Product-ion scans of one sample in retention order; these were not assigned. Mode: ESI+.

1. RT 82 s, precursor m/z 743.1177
strong (>30%): 105.0679 122.0945 622.0334
medium (5-30%): 141.0212 166.0718 171.0818 189.0967 250.0899 251.1531 382.1007 403.9387 451.1740 514.9502 540.0048 579.2123 623.0273 646.2421 649.4741

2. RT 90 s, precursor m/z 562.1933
strong (>30%): 234.1146 280.1188
medium (5-30%): 97.0328 115.0387 120.0820 178.0892 189.0847 252.1236 262.1060 263.1131 281.1220 298.1275
weak (<5%): 130.0638 133.0536 166.0860 198.0953 216.1043 430.1735

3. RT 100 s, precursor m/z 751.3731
strong (>30%): 751.3734
medium (5-30%): 169.0924 175.1163 226.0860 226.1183 266.1069 301.1917 341.1813 440.4193 451.1888 454.1478 469.2713 475.7013 525.8037 587.2527 624.6594 653.4684 705.2742

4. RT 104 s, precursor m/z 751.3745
strong (>30%): 751.3751
medium (5-30%): 115.0383 155.0800 196.0232 226.0793 233.0032 244.1639 301.1906 349.4323 451.1948 470.2362 474.6504 520.7722 529.2964 557.0219 592.1141 642.1631 689.2124

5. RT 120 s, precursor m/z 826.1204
strong (>30%): 188.0709 622.0302
medium (5-30%): 189.0760 205.0967 623.0284
weak (<5%): 164.9185 190.0758 280.1175 318.1252 383.1505 417.1060 511.0876 540.0002 545.0458 622.9543 659.6851 729.1957 769.3655

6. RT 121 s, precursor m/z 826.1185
strong (>30%): 188.0701 622.0277
medium (5-30%): 205.0955 623.0328
weak (<5%): 146.0600 160.0986 189.0726 206.1008 207.0989 227.0791 229.0693 245.1262 424.0870 460.4484 476.4096 496.5888 539.9975 763.0375

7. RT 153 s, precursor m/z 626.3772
strong (>30%): 129.1019 230.1495 311.2058 329.2173 442.3016 623.0326 626.3813
medium (5-30%): 189.0856 212.1385 231.1519 256.1662 261.1255 330.2227 341.2559 369.2510 405.7245 414.3071 624.0352

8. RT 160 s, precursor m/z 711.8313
strong (>30%): 86.0965 159.0905 183.1492 188.0708 205.0979 286.1739 415.2307 553.2576
medium (5-30%): 120.0796 136.0748 173.0880 217.1361 300.1874 318.1801 422.2020 568.3132 624.3038 709.3750

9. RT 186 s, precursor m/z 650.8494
strong (>30%): 230.1129 300.1906
medium (5-30%): 120.0810 133.0636 155.0806 173.1270 201.1236 213.0855 231.1172 245.1276 255.1696 337.2227 338.2283 365.2181 463.2584 594.3247 595.3190 609.3378

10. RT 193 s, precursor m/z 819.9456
strong (>30%): 86.0979 136.0735 244.1297
medium (5-30%): 84.0434 101.0692 120.0795 148.0795 198.1212 199.1063 226.1186 227.1088 245.1259 355.1595 535.2969 736.8997 737.3987 783.4106 792.4221

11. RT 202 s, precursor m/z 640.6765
strong (>30%): 86.0970 136.0751 181.0968 292.1302
medium (5-30%): 137.0770 147.0429 164.0701 169.1327 227.1037 230.1146 264.1307 275.1087 283.1429 293.1339 355.1427 421.1711 493.9048 595.3199

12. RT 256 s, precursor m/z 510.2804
strong (>30%): 510.2814
medium (5-30%): 98.9771 219.0364 325.1322 378.9674 475.2656
weak (<5%): 113.9647 117.9598 286.8942 366.8958 373.6930 389.8651 400.9605 473.4297 482.2901 492.2850 493.2704 502.7298

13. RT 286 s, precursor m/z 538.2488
strong (>30%): 538.2498
medium (5-30%): 115.9617 149.0192 168.0883 184.0577 200.9561 205.1320 308.9015 337.0889 396.9461 495.2328 502.2218 520.2373 521.2410 522.2469
weak (<5%): 149.0466 302.9336 432.1343

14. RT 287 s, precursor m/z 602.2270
strong (>30%): 544.2636
medium (5-30%): 86.0957 126.0252 128.9550 176.8761 211.0461 229.1275 298.9994 342.8820 358.9134 404.8624 464.8906 485.1685 538.2494 541.2070 545.2629 578.2475 588.2119

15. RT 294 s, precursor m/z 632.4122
strong (>30%): 355.2618
medium (5-30%): 356.2662 373.2714 374.2774 431.2770 447.2412 448.2442 465.2529 466.2542 483.2643
weak (<5%): 245.1528 319.2411 337.2514 357.2698 432.2817 437.2740 467.2573 484.2621

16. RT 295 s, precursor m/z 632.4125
strong (>30%): 355.2636
medium (5-30%): 245.1557 337.2577 356.2682 373.2737 374.2832 410.2651 428.2625 431.2755 432.2822 447.2425 448.2476 465.2502 483.2706
weak (<5%): 223.1322 357.2601 466.2597 484.2655

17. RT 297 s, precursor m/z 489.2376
strong (>30%): 80.9474 431.2784 447.2386 453.2570 465.2512
medium (5-30%): 209.1297 241.2035 334.1297 355.2652 411.2224 429.2299 429.7312 432.2761 433.2405 448.2415 454.2602 466.2471 471.2662

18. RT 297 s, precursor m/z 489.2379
strong (>30%): 80.9492 179.0400 431.2746 447.2398 453.2584 465.2522
medium (5-30%): 82.9451 300.1483 393.2211 411.2352 429.2337 432.2884 433.2462 454.2655 465.7620 466.2508 467.2598 483.2605

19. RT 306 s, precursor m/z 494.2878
strong (>30%): 494.2862
medium (5-30%): 90.9768 110.0710 128.9500 140.0722 146.0619 205.1100 226.8899 248.8976 354.8397 390.8459 414.0266 456.2356 465.2502 469.3010 476.2859 491.3965 492.2769

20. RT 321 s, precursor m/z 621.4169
strong (>30%): 475.9968 477.9885 540.0032 558.0090
medium (5-30%): 125.9884 289.9447 311.9480 331.9526 353.9469 354.9429 373.9727 393.9724 413.9826 415.9693 455.9923 457.9917 493.9955 541.0125

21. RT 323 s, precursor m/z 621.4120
strong (>30%): 477.9876 540.0075
medium (5-30%): 208.9736 247.9331 291.9504 333.9550 350.8976 351.9684 354.9456 393.9731 411.9799 413.9817 415.9714 455.9903 475.9909 558.0152 559.0121 621.4141

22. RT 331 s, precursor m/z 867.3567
strong (>30%): 136.0785 453.1680 454.1757
medium (5-30%): 84.0394 129.1016 132.9879 143.1179 217.1324 226.1460 438.2063 528.8456 559.2402 578.7687 579.3181 585.2295 605.7689 629.1462 684.4110

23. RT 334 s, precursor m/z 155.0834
strong (>30%): 153.1375
medium (5-30%): 126.9728 135.0886 136.0748 155.0826

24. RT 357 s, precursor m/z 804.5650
strong (>30%): 415.2818
medium (5-30%): 416.2857 433.2928
weak (<5%): 357.2782 417.2884 434.2972 608.4216 608.9215

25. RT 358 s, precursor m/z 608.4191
strong (>30%): 357.2791
medium (5-30%): 215.1773 339.2667 358.2817 403.2674 412.7724 431.2458 449.2599 450.2574 467.2714
weak (<5%): 195.1450 261.1847 275.1987 403.7700 412.2718 413.2796 432.2415 468.2645

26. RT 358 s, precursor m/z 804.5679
strong (>30%): 415.2820
medium (5-30%): 416.2862 433.2928
weak (<5%): 357.2786 413.2679 417.2871 434.2970 608.4189 608.9223

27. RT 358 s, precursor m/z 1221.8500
strong (>30%): 437.2642 829.5594 830.5610
medium (5-30%): 438.2685 824.5443 825.5504 831.5687
weak (<5%): 435.2482 439.2697 455.2667 811.5551 823.5428 826.5493 827.5513 828.5378 832.5678

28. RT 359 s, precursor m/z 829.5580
strong (>30%): 437.2650
medium (5-30%): 184.0733 415.2823 437.1939 438.1951 438.2638 439.2776
weak (<5%): 357.2724 415.2480 416.2882 432.2477 435.2523 436.2492 437.1362 439.2178 455.2902 636.3851 647.9128

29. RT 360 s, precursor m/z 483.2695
strong (>30%): 437.2632 438.2670
medium (5-30%): 439.2697
weak (<5%): 99.9874 140.0675 213.1613 258.1158 362.0598 365.1833 404.7317 414.7263 420.2509 432.3889 435.2482 440.2656 440.7563 441.0452 455.2701

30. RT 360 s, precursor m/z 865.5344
strong (>30%): 473.2410 475.2412
medium (5-30%): 80.9480 437.2637 438.2580 474.2415 476.2403
weak (<5%): 82.9448 170.0586 215.1366 297.1779 429.2842 432.1154 439.2749 472.7391 477.2556 629.2272 823.5432

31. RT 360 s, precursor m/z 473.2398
strong (>30%): 80.9478 415.2790 431.2491 437.2631
medium (5-30%): 82.9474 121.0288 224.1030 247.1196 252.1577 321.1209 397.2563 422.2264 433.2894 437.1600 438.2607 449.2569 467.2540 473.2418

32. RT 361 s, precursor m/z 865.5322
strong (>30%): 473.2406 474.2455 475.2405
medium (5-30%): 80.9474 86.0965 300.1292 393.1385 416.2814 437.2680 438.2664 476.2407
weak (<5%): 232.8973 285.0701 350.1431 467.2472 497.0010 731.4456 815.2693

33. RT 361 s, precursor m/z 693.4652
strong (>30%): 301.1752 415.2839
medium (5-30%): 158.9720 209.1292 300.9554 306.0761 350.8934 414.0793 415.1912 416.2892 433.2863 436.1819 505.2583 532.8549 553.2169 569.2681 601.1957 627.3790

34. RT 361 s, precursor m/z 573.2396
strong (>30%): 437.2644 438.2696
medium (5-30%): 183.0777 233.0802 292.1574 323.1537 324.1666 325.9921 367.1765 375.0504 383.2420 432.1743 439.2791 440.1350 495.2301 505.2500 529.1893 532.1828

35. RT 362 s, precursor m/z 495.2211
strong (>30%): 437.2644 438.2682
medium (5-30%): 86.0580 104.0727 216.1740 218.9443 226.0898 226.9511 343.0460 357.2781 367.1389 391.1628 419.2578 432.3087 437.2054 455.2688 479.2759 495.2226

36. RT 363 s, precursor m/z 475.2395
strong (>30%): 80.9485 431.2488
medium (5-30%): 82.9439 215.1807 226.9457 251.0481 252.0461 268.0963 366.6879 377.0468 413.2448 414.2415 415.2924 426.0098 433.3145 437.2625 449.2591 471.2415

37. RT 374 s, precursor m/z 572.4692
strong (>30%): 572.4641
medium (5-30%): 84.0795 128.9536 132.9835 158.9652 184.8884 186.9060 213.0111 216.9218 239.0866 261.1667 302.9051 412.7319 437.2702 477.2695 530.7924 566.7029 570.6291

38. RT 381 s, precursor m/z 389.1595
strong (>30%): 229.0359 247.0443 305.0688
medium (5-30%): 171.0132 184.8876 211.0247 212.0292 223.0587 230.0339 231.0371 248.0490 249.0425 269.0500 287.0532 288.0564 303.3444 323.0817 324.0820

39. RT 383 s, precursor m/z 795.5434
strong (>30%): 184.0753 186.0747 795.5457
medium (5-30%): 112.0870 158.9691 226.9503 264.2682 265.2632 276.9606 310.9294 374.8991 438.1746 442.1355 521.9383 531.8786 641.8353 656.2415 725.5546

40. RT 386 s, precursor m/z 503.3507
strong (>30%): 503.3521
medium (5-30%): 86.0665 128.9554 182.9025 184.0772 184.8876 215.0143 281.0762 348.8416 353.2394 415.3606 424.2231 437.1747
weak (<5%): 243.1348 318.9388 419.1624 436.8809 437.2029

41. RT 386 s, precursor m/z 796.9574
strong (>30%): 184.0744 204.0897
medium (5-30%): 186.0797 197.1186 226.9522 237.1482 272.2643 317.0399 325.0025 350.1638 366.1395 430.1143 548.8464 591.2059 613.4763 709.5389 725.5481 726.5425

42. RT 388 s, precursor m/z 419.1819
strong (>30%): 419.1864
medium (5-30%): 80.9479 90.9807 107.0844 119.0813 128.9524 146.9767 184.0741 203.0351 203.0919 221.0555 226.8823 293.3005 321.1433 345.1779 363.1866 376.2837
weak (<5%): 416.2875

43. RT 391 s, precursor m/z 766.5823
strong (>30%): 184.0734 766.5753
medium (5-30%): 86.0966 185.0771 200.9535 217.0484 226.9525 252.8757 292.3004 325.1885 359.2182 379.4000 484.3123 510.2956 605.5319 629.2092 640.1465
weak (<5%): 252.2748

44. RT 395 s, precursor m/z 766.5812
strong (>30%): 184.0742 766.5796
medium (5-30%): 144.0677 158.9597 184.0449 185.0755 226.9512 357.2759 363.0269 438.2178 491.0872
weak (<5%): 138.0518 184.8904 236.2438 242.9415 363.9296 431.2755 764.5844

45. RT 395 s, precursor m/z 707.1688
strong (>30%): 184.0745 707.1740
medium (5-30%): 104.1029 120.9913 124.9992 128.9518 144.0648 158.9616 185.0724 188.0788 200.9519 218.9159 227.9582 230.9612 294.9353 362.8648 612.5753 704.6446

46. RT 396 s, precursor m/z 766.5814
strong (>30%): 184.0730 766.5804
medium (5-30%): 185.0712 226.9524 357.2796
weak (<5%): 146.9834 151.1459 158.9617 186.1015 204.0914 208.1104 223.1642 250.8874 322.8808 358.2860 429.2731 433.9272 551.2036

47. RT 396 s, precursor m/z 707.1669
strong (>30%): 184.0727
medium (5-30%): 177.0311 184.8872 200.9509 216.9321 226.9495 264.2760 382.2186 386.8062 437.2615 641.4145 692.4349 707.1729
weak (<5%): 98.9830 128.9489 223.0857 550.1520 600.6615

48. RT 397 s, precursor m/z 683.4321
strong (>30%): 683.4357
medium (5-30%): 200.9554 219.0584 226.9557 264.2654 265.2711 267.0056 271.1652 285.0063 294.9414 300.0631 318.1179 326.9103 341.2033 343.2451 353.2315 355.2602 663.4476

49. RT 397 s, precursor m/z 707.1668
strong (>30%): 184.0729 707.1660
medium (5-30%): 124.9984 185.0753 200.9531 223.0627 226.9532 228.9583
weak (<5%): 83.0600 92.0578 121.1044 176.1290 260.9039 356.0523 437.1910 531.5157 584.8798 595.2958

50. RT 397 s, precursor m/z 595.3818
strong (>30%): 595.3835
medium (5-30%): 171.1184 184.8866 189.0473 199.2085 200.9535 209.9693 238.9326 250.9802 252.8782 253.8869 265.1205 297.0544 319.1667 323.0543 346.7834 392.2285 395.2442

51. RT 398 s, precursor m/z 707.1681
strong (>30%): 184.0732 707.1669
medium (5-30%): 90.9771 104.1050 126.0599 184.8876 226.9519 336.9173 342.2166 356.0935 375.2617 378.8284 378.9238 437.2419 521.1422 576.4810 607.3954 639.5657

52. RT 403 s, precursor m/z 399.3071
strong (>30%): 399.3078
medium (5-30%): 95.0859 109.0655 147.1162 149.1325 198.1846 201.8390 226.1823 264.2645 299.0122 310.3302
weak (<5%): 181.1455 184.0761 249.0458 310.2404 380.3175

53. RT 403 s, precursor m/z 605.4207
strong (>30%): 200.9524 605.4175
medium (5-30%): 120.9860 158.0925 216.1111 221.0802 244.9467 249.1665 262.8663 284.8220 302.8673 324.3288 359.2199 460.3723 602.5316 603.4103 603.5396 603.6157

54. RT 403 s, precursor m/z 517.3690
strong (>30%): 517.3693
medium (5-30%): 128.9522 242.8488 264.2646
weak (<5%): 211.0956 245.1122 283.2663 455.3110 460.3187 469.1783 475.1992 488.2196 514.2354 514.4140 515.3342 515.4099

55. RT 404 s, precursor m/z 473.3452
strong (>30%): 473.3459
medium (5-30%): 123.1205 125.0954 200.9480 373.2014 453.3476 471.3045
weak (<5%): 109.0983 128.9523 167.9897 200.0756 219.1300 289.0840 353.2496 357.1763 401.2239

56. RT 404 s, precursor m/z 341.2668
strong (>30%): 341.2657
medium (5-30%): 82.0742 83.0860 86.0599 91.0488 93.0705 97.1013 128.1088 140.0669 143.1233 170.1526 184.0724 185.1016 271.0973 339.1581
weak (<5%): 255.2430 270.2618

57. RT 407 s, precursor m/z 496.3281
strong (>30%): 90.9768 158.9639 226.9523 496.3262
medium (5-30%): 83.0615 108.0053 111.0812 226.8883 227.9524 244.8428 253.0896 366.2203 386.3484 405.3109 453.2553 472.5722 493.2378 494.7756

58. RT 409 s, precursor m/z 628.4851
strong (>30%): 560.5039 561.5078
medium (5-30%): 138.0522 156.9553 217.9280 264.2721 291.1131 352.9015 352.9281 357.2384 421.2626 432.9504 487.1175 491.3348 562.5020 626.5952 626.6384 626.9001

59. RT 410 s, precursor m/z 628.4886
strong (>30%): 560.5021 561.5018
medium (5-30%): 216.9218 238.9314 264.2707 542.5782 562.5142
weak (<5%): 90.9764 128.9536 197.1866 295.8703 336.9378 403.2935 421.7927 505.2990 581.5612 592.3901 611.9003

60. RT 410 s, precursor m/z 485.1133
strong (>30%): 437.2629 485.1091
medium (5-30%): 80.9464 85.1015 90.9773 246.2373 276.2303 285.8101 306.1674 311.2920 312.3149 343.2164 357.2111 432.2574 441.2447 483.2894 483.3686 483.4768

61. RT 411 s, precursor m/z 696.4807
strong (>30%): 560.5019 561.5060
medium (5-30%): 128.9573 158.9663 159.9666 200.9537 216.9180 226.9469 342.7951 514.4438 540.3443 562.5059 563.5127 638.4507 693.4771 693.6108 694.5820 694.6321

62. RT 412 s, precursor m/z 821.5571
strong (>30%): 184.0736
medium (5-30%): 125.0001 185.0764 560.5029 642.5832 766.5719 821.5572
weak (<5%): 86.0963 186.0767 216.9231 226.9487 282.2722 551.5042 638.6047 639.6122 643.5878 756.5502 817.6751

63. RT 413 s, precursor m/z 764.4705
strong (>30%): 184.0729
medium (5-30%): 90.9762 158.9627 164.0069 185.0757 226.9520 560.4982
weak (<5%): 86.0957 125.0000 216.9181 284.9089 294.9559 321.1538 526.7997 556.8702 620.5323 700.5400 762.5993

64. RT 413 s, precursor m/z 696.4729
strong (>30%): 560.5010 561.5006
medium (5-30%): 102.0651 158.9616 183.0811 184.8880 219.0976 226.9524 294.1364 420.8918 475.2715 552.5285 562.5328 638.4559 664.9303 676.4876 693.6142 694.6302

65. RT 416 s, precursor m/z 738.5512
strong (>30%): 738.5515
medium (5-30%): 184.0725 226.9490 558.4843 559.4883 682.4768 735.5216
weak (<5%): 90.9776 158.9650 185.0799 186.0801 200.9503 264.9286 456.8196 484.3363 673.5099 683.4916 736.5067

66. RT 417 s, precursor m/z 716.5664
strong (>30%): 184.0731 264.2697
medium (5-30%): 185.0781 252.2683 253.2734 265.2675 272.2609 282.2805 310.9262 518.4930 519.5074 536.5062 537.5085
weak (<5%): 81.0293 200.9517 506.4857 577.5146 698.5503

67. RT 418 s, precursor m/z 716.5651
strong (>30%): 184.0735 264.2693
medium (5-30%): 242.9419 252.2694 253.2721 265.2708 272.2603 282.2800 310.9274 506.4868 518.4987 519.4997 536.5017
weak (<5%): 124.9984 174.9516 200.9509 578.5139 713.6454

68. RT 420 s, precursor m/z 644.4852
strong (>30%): 576.4960 577.4984
medium (5-30%): 578.5031
weak (<5%): 90.9765 158.9611 200.9520 226.9906 320.2574 336.9299 344.2589 374.8947 577.0536 577.6192 578.1425 605.4254 622.0647 622.4127 642.6281

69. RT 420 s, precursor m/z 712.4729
strong (>30%): 576.4955 577.4996
medium (5-30%): 158.9626 200.9522 264.2667 578.5045 710.6497
weak (<5%): 90.9738 184.0753 226.9642 252.2703 265.2672 426.3984 507.4971 708.6367 709.4498 710.1440 710.6130

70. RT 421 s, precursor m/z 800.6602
strong (>30%): 184.0732 264.2688
medium (5-30%): 185.0760 226.9496 252.2669 265.2741 602.5838
weak (<5%): 86.0973 90.9742 253.2726 266.2735 282.2787 590.5904 603.5925 604.6079 620.5917 621.5942 738.5712

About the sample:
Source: Cutibacterium acnes
MS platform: maXis
Study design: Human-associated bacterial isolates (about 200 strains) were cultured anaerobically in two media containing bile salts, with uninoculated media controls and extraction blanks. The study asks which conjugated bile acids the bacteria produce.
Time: 72 h anaerobic incubation
Material: bacterial culture
Strain: Propionibacterium acnes HL025PA1
Extract: methanol
Method: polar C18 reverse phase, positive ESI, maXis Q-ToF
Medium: fecal culture medium with bile salts
Data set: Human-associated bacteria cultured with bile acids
